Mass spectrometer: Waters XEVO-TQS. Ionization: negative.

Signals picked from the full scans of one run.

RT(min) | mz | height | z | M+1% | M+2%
0.26 | 156.839 | 4.3e6 | - | - | -
0.26 | 263.875 | 3.8e6 | - | - | -
0.26 | 118.939 | 3.7e6 | - | - | -
0.26 | 125.981 | 3.3e6 | - | - | -
0.31 | 267.908 | 3.9e6 | - | - | -
0.31 | 263.811 | 2.8e6 | - | - | -
0.35 | 185.903 | 3.5e6 | - | - | -
0.35 | 174.956 | 2.5e6 | - | - | -
0.40 | 156.967 | 3.8e6 | - | - | -
0.40 | 186.031 | 3.4e6 | - | - | -
0.44 | 217.912 | 3.7e6 | - | - | -
0.44 | 141.154 | 3.3e6 | - | - | -
0.44 | 135.456 | 3.0e6 | - | - | -
0.44 | 237.821 | 3.0e6 | - | - | -
0.44 | 289.865 | 3.0e6 | - | - | -
0.44 | 186.159 | 2.8e6 | - | - | -
0.44 | 210.742 | 2.8e6 | - | - | -
0.48 | 118.747 | 3.0e6 | - | - | -
0.48 | 289.929 | 2.9e6 | - | - | -
0.48 | 197.170 | 2.9e6 | - | - | -
0.53 | 219.000 | 3.5e6 | - | - | -
0.53 | 263.747 | 3.3e6 | - | - | -
0.53 | 292.554 | 3.1e6 | - | - | -
0.53 | 274.822 | 2.9e6 | - | - | -
0.57 | 249.088 | 3.2e6 | - | - | -
0.62 | 158.375 | 3.6e6 | - | - | -
0.62 | 116.378 | 3.2e6 | - | - | -
0.62 | 292.169 | 3.1e6 | - | - | -
0.66 | 265.219 | 3.9e6 | - | - | -
0.66 | 237.885 | 3.2e6 | - | - | -
0.66 | 240.637 | 3.1e6 | - | - | -
0.66 | 309.773 | 3.1e6 | - | - | -
0.66 | 210.998 | 3.0e6 | - | - | -
0.66 | 237.757 | 2.4e6 | - | - | -
0.70 | 242.046 | 3.6e6 | - | - | -
0.70 | 169.258 | 3.5e6 | - | - | -
0.70 | 298.699 | 3.2e6 | - | - | -
0.70 | 242.174 | 3.2e6 | - | - | -
0.70 | 292.682 | 3.0e6 | - | - | -
0.70 | 298.955 | 3.0e6 | - | - | -
